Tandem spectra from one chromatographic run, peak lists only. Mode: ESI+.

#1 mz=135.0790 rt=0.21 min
135.0793:65
94.0527:81
93.0449:100
84.0320:11

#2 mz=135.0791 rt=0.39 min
135.0793:64
94.0527:83
93.0449:100
84.0320:12

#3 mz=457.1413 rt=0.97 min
381.1239:42
363.1114:20
315.0417:17
297.0388:45
285.0284:4
279.0276:7
263.0807:7
257.0341:12
245.0697:100
239.0233:4
235.0853:7
227.0597:23
217.0748:86
199.0643:50
140.0682:24

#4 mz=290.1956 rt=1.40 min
271.2203:5
266.9105:11
259.1157:8
255.1226:22
248.9009:31
245.0698:7
237.1124:38
227.1641:6
220.9071:6
219.1025:12
209.1175:24
195.1032:6
192.9107:8
165.0928:5
165.0549:9
155.0701:9
151.0759:25
147.0802:7
147.0440:11
139.0390:100
127.0746:5
125.0590:7
123.0444:51
109.0650:12
99.0444:6
97.0648:6
95.0491:9
84.9598:24

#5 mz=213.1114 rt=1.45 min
213.1100:73
195.1016:93
177.0912:39
169.0861:100
167.1069:16
167.0706:15
167.0344:14
153.0911:59
151.0757:51
149.0964:48
141.0544:11
135.0805:28
133.1012:13
131.0856:22
125.0960:11
125.0603:16
123.0805:16
121.1014:15
111.0806:19
109.0650:20
107.0856:56
107.0493:11
105.0700:11
99.0444:13
95.0855:16
95.0492:13
93.0701:17
81.0702:12

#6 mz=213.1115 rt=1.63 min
213.1101:100
195.1015:56
177.0912:34
167.1068:32
167.0705:22
163.0393:46
155.0705:66
153.0912:93
149.0963:44
140.0468:46
137.0600:13
135.0805:96
135.0444:17
131.0855:16
129.0548:25
125.0960:25
125.0600:19
121.1012:14
111.0806:30
109.0649:27
107.0856:44
107.0493:35
101.0235:16
99.0442:19
95.0857:45
95.0492:30
93.0700:47
85.0650:29

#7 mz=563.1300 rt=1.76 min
535.1349:24
517.1225:81
427.0912:22
403.0911:36
385.0810:7
351.0589:33
313.0579:31
309.0642:16
301.0586:10
287.0428:7
283.0487:24
280.0247:7
259.0484:19
251.1258:7
237.0287:59
219.0176:78
203.0232:41
201.0073:32
189.0074:17
185.0823:8
185.0125:100
177.0076:46
170.9969:18
167.0702:7
161.0120:34
158.9971:70
143.0019:31
98.9755:20

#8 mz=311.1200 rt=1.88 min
293.1183:5
275.1065:9
269.1172:4
257.0960:4
253.0861:19
251.1062:7
249.0921:4
237.0910:6
225.0916:10
212.0791:4
211.0757:100
183.0808:4

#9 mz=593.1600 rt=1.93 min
548.1519:7
547.1484:100
427.1075:4
403.1075:32
385.0970:45
367.0863:30
355.0866:5
329.0678:5
327.0556:13
325.0751:22
299.0582:13
297.0432:18
251.1256:6
219.0182:5

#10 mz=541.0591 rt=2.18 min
283.1516:8
271.0319:65
156.0116:100
116.0279:4
108.0445:15
92.0497:6

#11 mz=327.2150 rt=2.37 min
327.2141:100
309.1120:6
291.1015:5
267.1019:3
263.1064:4
253.0861:4
249.0916:3
226.0951:3
225.0915:26
223.0764:3
212.0786:3
211.0758:41
205.0500:8
189.0550:3
177.0549:3
176.0425:4
175.0393:52
165.0550:2
163.1118:3
163.0392:9
147.0442:9
125.0962:3
123.0806:4
123.0441:7
109.0649:5
107.0858:3
99.0442:5
95.0494:4

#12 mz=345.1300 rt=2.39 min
309.1116:11
291.1014:10
273.0910:8
263.1066:14
253.0861:5
249.0918:6
245.0963:6
225.0914:33
223.0758:4
212.0791:6
211.0757:100

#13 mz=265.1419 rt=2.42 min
265.1412:100
247.1326:7
229.1230:3
219.1381:2
207.1013:5
205.1228:6
191.0701:3
189.0912:3
187.1120:4
183.1016:3
181.0863:3
165.0915:3
161.0961:3
159.1171:3
149.0965:2
147.0804:3
137.0962:3
123.0806:5
121.1013:5
119.0857:3
109.0649:4
105.0701:2
99.0442:12
95.0857:2
95.0492:2
93.0701:7
85.0650:8
71.0496:3

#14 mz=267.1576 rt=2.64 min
267.1568:100
249.1483:14
231.1383:9
209.1175:32
191.1069:13
189.1277:11
173.0964:5
171.1171:7
167.1070:15
149.0963:14
145.1014:6
131.0857:5
127.0755:6
125.0599:6
123.0806:8
121.1013:11
119.0857:6
111.0806:10
109.0650:8
107.0857:9
105.0701:6
101.0599:10
99.0442:16
95.0857:5
95.0605:7
93.0701:8
85.0650:5
81.0702:5

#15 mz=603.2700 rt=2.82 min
416.1677:7
415.1646:100
263.0803:55
245.0699:94
227.0591:15

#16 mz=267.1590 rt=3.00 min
267.1573:100
249.1978:15
249.1488:46
245.0479:18
231.1384:49
213.1281:16
209.1175:35
191.1071:40
189.1278:28
185.1325:16
173.0966:25
171.1171:34
149.0963:15
145.1014:23
135.0807:19
131.0857:21
125.0963:15
123.0805:21
121.1012:17
121.0649:16
119.0856:15
109.0650:21
107.0857:22
105.0701:14
99.0442:36
95.0857:18
93.0701:16
81.0701:16

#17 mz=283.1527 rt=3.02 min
283.1517:100
265.1790:8
265.1436:54
247.1694:8
247.1330:37
223.1333:47
205.1226:30
197.1176:10
187.1120:10
167.1069:10
165.0912:9
163.1119:9
161.0965:10
155.1068:13
137.0962:18
123.0806:9
121.1013:8
119.0857:9
109.0649:11
107.0857:9
101.0599:22
99.0442:45
97.0650:10
95.0857:10
95.0493:12
93.0701:10
71.0495:11
55.0548:8

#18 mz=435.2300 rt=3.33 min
435.2334:100
417.2708:6
417.2212:3
377.2328:5
245.1377:5
181.0502:4
167.1070:3
167.0709:5
149.0965:4
141.0911:3
139.0756:4
135.0807:3
125.0964:7
125.0598:3
123.0806:5
121.1015:3
111.0806:3
109.1014:3
109.0648:3
107.0858:5
99.0443:6
95.0856:4
95.0493:3
93.0702:6
85.0650:3
81.0701:4
71.0496:3
59.0498:4

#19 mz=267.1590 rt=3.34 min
249.1485:100
231.1382:57
209.1172:76
191.1070:70
189.1275:52
183.1017:39
171.1169:44
165.0911:35
149.0965:48
147.1172:45
145.1014:44
135.0806:75
133.1013:41
123.0806:54
121.1014:100
119.0857:44
111.0807:41
109.0650:45
107.0857:57
105.0701:42
101.0599:70
99.0443:90
97.0651:41
95.0857:64
95.0493:36
93.0701:68
85.0651:74
81.0702:61

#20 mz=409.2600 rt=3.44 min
409.2572:100
167.0701:5
165.0913:6
155.1068:4
153.0911:5
151.1113:4
149.0965:6
137.0962:5
135.0804:5
127.0751:5
125.0962:12
123.0806:9
123.0436:7
121.1011:5
111.0805:6
109.1012:5
109.0650:8
107.0856:9
99.0441:10
97.0650:6
95.0855:6
95.0491:6
93.0699:6
85.0650:7
83.0494:4
81.0701:6
71.0495:6
59.0496:5

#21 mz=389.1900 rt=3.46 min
389.1941:52
371.1806:5
343.1869:5
335.2210:5
235.0923:11
217.0816:100
155.1069:11
125.0963:7
119.0856:4
109.1012:5
107.0857:5
99.0441:5
95.0857:9
93.0701:5

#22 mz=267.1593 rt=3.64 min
267.1569:100
249.1852:31
249.1484:78
231.1385:47
209.1175:74
207.1383:32
191.1070:40
189.1277:36
181.1225:31
163.1120:48
155.1068:64
147.1169:31
145.1012:36
139.1119:54
133.1012:30
127.1118:87
125.0962:36
123.0806:41
121.1013:52
119.0857:40
111.0806:54
109.0650:33
107.0857:49
99.0442:47
95.0856:50
93.0700:42
81.0701:38
71.0496:44

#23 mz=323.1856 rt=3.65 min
323.1831:100
305.1744:88
287.1642:56
259.1695:26
177.0914:49
167.0705:35
161.0962:25
153.0911:34
151.0758:25
149.0961:30
137.0599:85
135.0805:63
133.1013:27
125.0961:38
123.0806:47
121.1013:27
119.0859:30
111.0807:32
109.0650:76
107.0857:44
99.0806:29
99.0443:50
97.0650:28
95.0856:36
95.0493:27
93.0700:37
81.0701:42
71.0495:27

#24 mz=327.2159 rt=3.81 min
327.2137:72
309.2056:34
291.1950:85
273.1848:44
267.1593:33
193.1224:33
157.1226:95
155.1068:38
153.0913:100
151.1120:98
139.1119:58
135.0806:79
133.1012:34
125.0962:70
123.0806:62
121.1013:49
119.0855:39
107.0856:81
99.0805:77
99.0441:44
97.0649:38
95.0856:71
93.0700:100
83.0494:55
81.0701:54
79.0545:33
71.0859:72
69.0702:32

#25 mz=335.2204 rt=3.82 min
335.2195:100
317.2108:6
299.1999:5
259.1696:5
173.1325:7
167.1071:7
159.1167:5
151.1117:6
147.1169:8
145.1013:15
137.0960:5
135.0805:6
133.1013:8
125.0961:8
123.0807:6
121.1013:7
119.0857:11
111.0804:6
109.1013:6
109.0650:7
107.0857:9
105.0700:6
101.0598:5
99.0442:8
95.0857:10
93.0701:9
85.0651:6
81.0702:7

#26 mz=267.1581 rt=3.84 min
267.1569:100
249.1856:9
249.1485:15
231.1382:9
209.1174:32
207.1374:6
191.1068:9
171.1172:6
149.0966:7
147.1167:7
145.1013:7
137.1325:7
133.1014:8
125.0599:7
123.0805:9
121.1013:13
119.0856:7
111.0806:7
109.1013:7
109.0648:8
107.0857:9
101.0596:6
99.0442:8
95.0856:13
95.0493:6
93.0700:8
85.0649:6
81.0701:9

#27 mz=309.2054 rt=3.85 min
309.2039:100
291.1949:90
273.1846:66
227.0717:36
215.0706:35
193.1224:29
151.1120:43
149.0962:29
147.1168:30
137.0961:29
135.0807:33
133.1013:30
131.0858:31
125.0961:31
123.0805:51
121.1013:34
119.0857:39
109.1013:30
109.0650:36
107.0856:51
105.0701:31
99.0806:46
99.0442:89
95.0856:48
95.0493:30
93.0701:39
81.0702:33
71.0859:41

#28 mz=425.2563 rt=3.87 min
425.2584:100
269.1353:4
181.0850:6
167.1071:4
163.1122:5
155.1071:4
153.0912:4
135.0807:5
133.1013:5
125.0961:9
125.0602:4
123.0805:6
121.1014:5
119.0853:5
111.0806:7
109.1010:4
109.0649:8
107.0856:7
99.0805:4
99.0443:10
97.0651:5
95.0857:8
95.0491:4
93.0701:4
83.0492:4
81.0703:7
71.0495:5
59.0497:5

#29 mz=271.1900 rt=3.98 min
271.1878:80
235.2062:9
217.1952:15
161.1330:8
147.1167:9
135.1169:10
133.1012:12
123.1169:7
121.1013:10
119.0855:9
111.1169:7
111.0805:9
109.1013:17
107.0855:11
105.0699:7
97.1013:18
95.0856:23
93.0700:36
91.0544:11
85.0649:9
83.0857:18
81.0701:24
71.0860:8
69.0703:17
67.0546:10
59.0497:100
57.0705:7
55.0548:9

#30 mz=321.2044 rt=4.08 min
321.2039:100
303.1942:10
303.1585:14
235.1336:6
193.0859:8
165.0912:6
151.1114:7
151.0755:7
149.0963:7
137.0598:61
135.0803:12
133.1012:9
131.0856:6
127.0756:7
125.0963:6
123.0803:10
121.1013:7
119.0854:9
109.1014:9
109.0649:49
107.0855:11
105.0701:9
99.0805:8
95.0856:11
95.0491:10
93.0698:11
85.0648:9
81.0700:15

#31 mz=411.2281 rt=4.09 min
297.1298:42
283.1501:41
275.2003:48
205.1223:44
195.0998:44
189.1274:51
183.1018:46
155.1432:97
155.1071:60
149.0962:45
145.1013:41
133.1011:43
127.1118:82
127.0756:49
125.0961:100
123.0805:77
121.1013:61
119.0857:48
109.1014:56
109.0649:65
107.0857:83
99.0442:89
95.0857:67
93.0700:56
83.0493:55
81.0701:50
71.0495:53
59.0497:44

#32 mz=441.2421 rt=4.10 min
441.2463:100
285.0204:22
268.1218:11
163.1121:13
156.0116:24
153.0912:13
151.1116:14
149.0965:12
147.1173:11
139.1118:22
135.0805:13
133.1012:14
127.1118:12
127.0755:11
125.0962:26
121.1013:17
119.0857:14
111.0803:11
109.1014:17
109.0647:14
107.0856:20
99.0442:22
95.0858:27
95.0492:14
93.0700:18
83.0495:13
81.0702:16
59.0497:12

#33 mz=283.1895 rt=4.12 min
283.1882:100
265.1797:78
247.1701:43
163.1121:39
149.0966:31
145.1012:30
137.0963:42
135.1168:34
133.1013:34
125.0966:33
123.0806:35
121.1014:56
119.0856:40
111.0806:39
109.1013:49
107.0856:58
107.0493:79
99.0806:52
99.0441:53
97.0649:36
95.0857:75
95.0493:32
93.0700:58
81.0701:61
71.0859:41
71.0495:38
69.0703:31
67.0547:36

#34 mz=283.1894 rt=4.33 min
283.1882:79
265.2154:30
265.1799:58
247.1694:71
163.1120:41
155.1063:29
151.1120:37
149.0960:31
139.1121:30
135.1169:42
131.0856:27
127.1118:29
123.0806:34
121.1012:60
111.0807:38
109.1012:57
107.0855:55
99.0806:71
99.0442:46
95.0856:100
93.0700:49
83.0858:28
81.0702:65
71.0859:70
71.0496:28
69.0702:42
67.0547:41
57.0705:33

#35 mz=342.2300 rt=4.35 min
307.1901:99
289.1797:87
165.0911:44
163.1117:40
155.1065:56
153.0911:58
151.1118:51
149.0963:54
137.0960:46
135.0803:50
133.1011:49
125.0964:70
123.0805:65
121.1013:62
119.0856:59
109.1013:77
109.0650:54
107.0856:96
99.0806:61
99.0442:87
95.0856:100
93.0700:81
81.0701:90
71.0860:59
71.0495:44
69.0702:43
67.0546:50
55.0548:40

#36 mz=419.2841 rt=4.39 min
419.2784:100
401.2732:5
361.2356:5
331.2247:5
303.1563:6
149.0964:3
145.1013:4
135.1169:4
135.0809:3
133.1015:4
125.0963:7
123.0806:4
121.1013:4
119.0856:4
111.0804:3
109.1014:6
109.0651:4
107.0854:5
99.0806:3
99.0441:4
97.1015:4
95.0856:7
93.0701:7
85.0649:3
83.0859:4
81.0701:7
71.0496:3
67.0548:3

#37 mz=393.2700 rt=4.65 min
293.2105:41
205.1226:40
165.0913:60
150.0267:52
149.0964:48
149.0235:94
147.1168:61
145.1016:40
135.0806:43
133.1015:46
127.1120:52
127.0754:52
125.0963:100
123.0807:54
121.1015:66
119.0856:53
109.1014:62
109.0650:49
107.0857:89
105.0700:42
99.0807:39
99.0442:96
95.0856:76
93.0700:63
85.0650:49
81.0701:68
71.0859:45
71.0495:50

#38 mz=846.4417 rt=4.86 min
415.2118:14
281.1382:5
135.0805:29
119.0856:100
107.0856:5

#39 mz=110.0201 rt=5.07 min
96.0094:13
87.0042:100
77.9989:6
67.0546:6

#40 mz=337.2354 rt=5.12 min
337.2350:100
319.2266:10
151.1118:9
149.1324:10
147.1170:12
135.1170:10
133.1013:12
125.0960:8
123.1171:9
121.1013:13
119.0856:11
111.0805:9
109.1013:20
107.0857:15
105.0698:8
99.0805:10
97.1013:10
95.0856:26
93.0700:36
91.0543:9
89.0597:9
83.0856:11
81.0701:25
71.0859:14
69.0703:16
67.0546:13
57.0705:10
55.0548:8

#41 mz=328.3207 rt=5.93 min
328.3241:100
310.3109:30
293.2829:9
275.2729:12
149.1326:15
135.1169:23
125.1328:11
125.0960:13
123.1172:15
121.1015:19
114.0916:15
111.1170:32
111.0806:16
109.1014:23
107.0855:19
100.0756:18
97.1014:76
97.0649:10
95.0858:31
93.0701:11
85.1015:20
83.0858:81
81.0703:20
71.0859:46
69.0703:79
67.0547:12
57.0705:49
55.0548:27

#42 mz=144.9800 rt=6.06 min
144.9823:10
121.9663:100
103.9557:9
62.9295:17

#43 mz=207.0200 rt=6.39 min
184.0018:12
165.9912:5
165.1140:7
156.9910:5
149.0964:13
137.0821:11
133.9747:35
115.9641:100
73.0652:15

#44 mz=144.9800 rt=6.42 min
144.9822:8
121.9662:100
103.9556:10
62.9295:17

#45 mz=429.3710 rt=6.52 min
429.3692:78
411.3616:36
191.1795:25
175.1118:25
174.1274:29
165.0911:20
159.1172:25
149.1324:19
147.1168:24
145.1014:18
135.1170:26
133.1013:18
123.1171:47
121.1013:29
111.1173:32
109.1013:62
107.0857:26
97.1013:39
95.0856:100
93.0699:18
85.1015:17
83.0858:29
81.0701:56
71.0860:31
71.0495:20
69.0703:45
67.0547:17
57.0704:33

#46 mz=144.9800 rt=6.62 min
144.9822:7
121.9662:100
103.9556:10
62.9295:16

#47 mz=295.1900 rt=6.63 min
295.1880:58
277.1794:42
259.1688:32
209.1175:55
195.1019:100
183.1017:94
167.1070:83
165.0910:16
153.0909:51
151.1116:69
149.0964:39
139.1115:17
139.0755:32
137.0963:16
135.0806:28
133.1014:31
125.0962:38
125.0597:31
119.0858:35
111.0806:43
109.1009:49
107.0856:32
101.0599:28
97.0648:16
95.0856:37
93.0702:32
87.0442:39
81.0702:37

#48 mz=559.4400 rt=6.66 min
559.4380:37
303.1915:11
283.2634:10
275.1616:100
269.2482:8
261.1465:13
87.0441:4
81.0701:4

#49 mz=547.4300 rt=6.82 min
547.4341:55
235.1309:100
87.0441:10

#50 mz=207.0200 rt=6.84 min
184.0017:14
165.1138:12
137.0825:13
133.9749:36
115.9642:100
73.0653:18

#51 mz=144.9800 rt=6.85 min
144.9823:6
121.9663:100
103.9557:12
62.9296:15

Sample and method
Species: Homo sapiens
Instrument: Q Exactive
Method: C18 positive ESI, Q Exactive
Material: arm skin
Clinical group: healthy
Extract: ethanol-water (9:1)
Study: Amerindians UrbanizationGradient
